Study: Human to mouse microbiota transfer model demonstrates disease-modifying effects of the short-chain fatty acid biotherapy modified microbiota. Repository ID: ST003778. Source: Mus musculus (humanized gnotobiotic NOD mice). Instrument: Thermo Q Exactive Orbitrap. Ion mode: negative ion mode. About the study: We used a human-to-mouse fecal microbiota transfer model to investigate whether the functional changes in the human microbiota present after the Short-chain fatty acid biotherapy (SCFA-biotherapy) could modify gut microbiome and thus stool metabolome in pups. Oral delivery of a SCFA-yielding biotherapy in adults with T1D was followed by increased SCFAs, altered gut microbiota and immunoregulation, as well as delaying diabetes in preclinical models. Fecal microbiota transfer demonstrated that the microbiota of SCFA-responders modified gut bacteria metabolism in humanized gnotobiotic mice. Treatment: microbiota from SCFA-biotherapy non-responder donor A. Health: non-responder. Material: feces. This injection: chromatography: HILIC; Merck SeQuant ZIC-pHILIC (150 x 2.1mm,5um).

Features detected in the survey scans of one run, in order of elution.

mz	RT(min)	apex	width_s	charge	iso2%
152.0354	11.26	4.7e5	15	-	-
349.1872	11.26	4.1e5	12	-	-
354.0829	11.26	3.8e5	27	-	-
426.1628	11.26	3.7e5	14	-	-
338.0885	11.26	3.6e5	25	-	-
319.0606	11.27	1.5e6	16	-	-
186.0885	11.27	4.1e5	18	-	-
289.1282	11.27	3.5e5	18	-	-
319.0821	11.29	1.9e6	17	-	-
273.0614	11.29	1.9e6	44	-	-
236.1139	11.29	5.1e5	21	-	-
189.0335	11.29	4.1e5	18	-	-
266.0663	11.29	3.9e5	82	-	-
359.0969	11.29	3.5e5	17	-	-
189.0881	11.30	2.2e6	26	-	-
180.0278	11.30	8.3e5	15	-	-
161.0819	11.30	4.6e5	26	-	-
430.1343	11.30	3.7e5	44	-	-
463.1823	11.30	3.6e5	20	-	-
244.0825	11.32	1.5e6	58	-	-
188.0564	11.32	7.7e5	31	-	-
339.1557	11.32	3.6e5	19	-	-
176.0023	11.32	3.5e5	14	-	-
153.0193	11.33	4.4e5	22	-	-
156.0779	11.33	3.5e5	13	-	-
292.1667	11.35	1.9e6	16	-	-
281.1134	11.35	5.7e5	34	-	-
150.0400	11.35	3.5e5	8	-	-
210.0771	11.36	1.7e6	14	-	-
365.1342	11.36	1.0e6	16	-	-
357.2252	11.36	6.8e5	23	-	-
279.0976	11.36	5.9e5	27	-	-
239.0565	11.36	5.8e5	44	-	-
150.0558	11.36	5.2e5	15	-	-
422.1366	11.36	4.3e5	30	-	-
339.0719	11.36	4.2e5	42	-	-
196.0284	11.36	3.7e5	9	-	-
314.1236	11.36	3.5e5	6	-	-
320.0990	11.38	1.3e6	24	-	-
262.0722	11.38	1.1e6	17	-	-
355.1021	11.38	9.6e5	25	-	-
449.1293	11.38	8.8e5	21	-	-
293.0667	11.38	4.5e5	21	-	-
171.0661	11.38	4.1e5	15	-	-
257.0665	11.39	1.6e6	44	-	-
255.0873	11.39	8.8e5	34	-	-
219.0985	11.39	5.6e5	29	-	-
168.0665	11.39	5.4e5	22	-	-
187.0248	11.39	4.4e5	34	-	-
300.1207	11.41	2.9e6	31	1	-
282.0289	11.41	1.1e6	14	-	-
214.0828	11.41	7.2e5	40	-	-
188.0928	11.41	3.7e5	49	-	-
359.2296	11.42	7.9e5	29	-	-
155.0462	11.42	3.7e5	21	-	-
408.1157	11.44	2.6e6	17	1	-
193.0175	11.44	4.4e5	15	-	-
586.3196	11.44	4.1e5	16	-	-
294.1097	11.44	3.7e5	23	-	-
270.1101	11.44	3.5e5	20	-	-
330.2224	11.44	3.5e5	33	-	-
364.1252	11.45	9.2e5	28	-	-
219.0873	11.45	7.4e5	33	-	-
150.0419	11.45	6.7e5	17	-	-
280.0939	11.45	5.0e5	21	-	-
178.0717	11.45	3.5e5	15	-	-
275.1251	11.47	5.2e5	20	-	-
389.1716	11.47	5.0e5	15	-	-
170.0458	11.47	4.5e5	95	-	-
243.1350	11.47	3.7e5	15	-	-
329.2193	11.49	1.8e6	38	-	-
232.0825	11.49	1.7e6	43	1	-
278.1244	11.49	1.5e6	33	-	-
184.0728	11.49	7.0e5	16	-	-
349.1145	11.49	6.4e5	20	-	-
172.0979	11.49	5.1e5	15	-	-
399.1769	11.49	4.2e5	51	-	-
355.0671	11.49	3.9e5	15	-	-
237.0407	11.49	3.6e5	30	-	-
178.0622	11.50	2.5e6	15	-	-
325.1533	11.50	6.9e5	24	-	-
125.0243	11.50	5.8e5	70	-	-
360.1289	11.50	4.5e5	60	-	-
282.1102	11.50	4.4e5	15	-	-
402.1399	11.50	3.6e5	31	-	-
196.0725	11.50	3.5e5	16	-	-
329.1017	11.50	3.5e5	10	-	-
172.0615	11.52	1.8e6	20	-	-
236.0234	11.52	4.6e5	12	-	-
292.0496	11.53	1.6e6	15	-	-
209.0124	11.53	1.2e6	23	-	-
204.0512	11.53	6.1e5	34	-	-
223.0459	11.53	6.1e5	14	-	-
794.3532	11.53	3.5e5	24	-	-
175.0612	11.55	2.2e6	36	-	-
186.0768	11.55	1.3e6	39	-	-
225.0645	11.55	8.1e5	17	-	-
203.0134	11.55	5.4e5	12	-	-
134.0724	11.55	4.2e5	17	-	-
162.0489	11.55	4.0e5	22	-	-
239.0674	11.55	3.7e5	15	-	-
313.1047	11.56	1.0e6	19	-	-
199.0248	11.56	7.5e5	17	-	-
87.0087	11.56	5.7e5	35	-	-
284.1256	11.56	3.9e5	34	-	-
515.3271	11.56	3.4e5	20	-	-
185.0931	11.58	7.9e5	24	-	-
353.0842	11.58	7.6e5	16	1	-
173.0568	11.58	5.9e5	28	-	-
343.1023	11.58	5.2e5	47	-	-
314.0722	11.58	5.2e5	16	-	-
216.1135	11.59	1.8e6	18	-	-
228.0989	11.59	1.5e6	18	-	-
415.1807	11.59	5.5e5	75	-	-
345.0980	11.59	5.3e5	16	-	-
505.1564	11.59	5.2e5	19	-	-
416.0864	11.59	5.2e5	9	-	-
184.0979	11.59	4.3e5	22	-	-
325.0902	11.61	4.8e5	20	-	-
290.1152	11.61	4.5e5	35	-	-
252.0752	11.61	3.9e5	8	-	-
410.1315	11.62	1.7e6	46	-	-
176.0565	11.62	1.5e6	32	-	-
276.0488	11.62	5.4e5	18	-	-
223.0281	11.62	4.4e5	15	-	-
343.1626	11.64	1.9e6	17	1	-
187.1087	11.64	1.4e6	15	-	-
206.0749	11.64	1.2e6	20	-	-
514.3248	11.64	1.1e6	25	-	-
197.0455	11.64	1.0e6	23	-	-
378.1396	11.64	3.4e5	51	-	-
128.0351	11.65	3.3e6	39	-	-
253.0354	11.65	2.9e6	15	1	-
275.0891	11.65	1.0e6	25	-	-
283.0793	11.65	6.6e5	15	-	-
223.0719	11.65	4.8e5	26	-	-
249.1089	11.65	4.2e5	14	-	-
198.0882	11.65	4.1e5	16	-	-
121.0294	11.65	4.0e5	20	-	-
191.0198	11.65	3.4e5	15	-	-
310.0950	11.67	1.3e6	40	-	-
115.0400	11.67	5.8e5	59	-	-
160.0979	11.67	4.6e5	12	-	-
165.0556	11.67	4.4e5	26	-	-
582.1855	11.67	3.4e5	22	-	-
129.0193	11.68	2.5e6	15	-	-
193.0716	11.68	1.9e6	28	-	-
215.0925	11.68	1.3e6	66	-	-
272.0892	11.70	1.2e6	19	-	-
258.1094	11.70	6.6e5	44	-	-
268.0944	11.70	3.9e5	19	-	-
85.0293	11.70	3.8e5	52	-	-
321.0612	11.71	1.3e6	18	-	-
355.2346	11.71	4.1e5	22	-	-
349.0907	11.71	3.6e5	25	-	-
332.1465	11.71	3.5e5	70	-	-
172.9913	11.73	3.7e5	15	-	-
277.1291	11.74	4.3e5	22	-	-
343.2096	11.74	4.1e5	8	-	-
269.0784	11.76	8.1e5	16	-	-
228.0512	11.76	6.2e5	25	-	-
320.0777	11.76	4.8e5	30	-	-
282.0975	11.76	4.6e5	44	-	-
347.0962	11.76	4.2e5	33	-	-
213.0403	11.76	3.6e5	14	-	-
211.0281	11.77	1.2e6	15	-	-
414.1390	11.77	6.6e5	43	-	-
263.0228	11.77	5.6e5	33	-	-
243.0814	11.77	4.3e5	14	-	-
225.0991	11.79	1.6e6	15	-	-
289.0562	11.79	4.4e5	35	-	-
263.0962	11.79	3.8e5	24	-	-
164.0352	11.79	3.7e5	19	-	-
416.2142	11.80	6.2e5	16	-	-
295.0486	11.80	4.5e5	14	-	-
325.1151	11.80	4.5e5	33	-	-
264.0604	11.80	3.6e5	30	-	-
339.1189	11.80	3.6e5	32	-	-
180.0415	11.82	8.5e5	15	-	-
329.1473	11.83	1.0e6	16	-	-
391.1354	11.83	6.6e5	18	-	-
444.2452	11.83	6.1e5	18	-	-
123.0451	11.83	5.6e5	17	-	-
153.5408	11.83	5.1e5	15	-	-
339.1924	11.83	3.4e5	15	-	-
151.0261	11.85	2.9e6	15	-	-
334.1136	11.85	5.8e5	60	-	-
211.0612	11.85	5.2e5	41	-	-
87.0087	11.85	5.0e5	6	-	-
290.1476	11.85	3.9e5	7	-	-
311.0989	11.85	3.8e5	36	-	-
454.1566	11.85	3.4e5	20	-	-
349.1613	11.86	4.1e5	13	-	-
375.1407	11.86	4.0e5	30	-	-
286.1885	11.88	2.7e6	33	1	-
347.1110	11.88	7.4e5	16	-	-
450.1615	11.88	3.4e5	73	-	-
220.0395	11.89	1.4e6	14	-	-
227.0554	11.89	1.0e6	42	-	-
346.1620	11.89	9.2e5	26	-	-
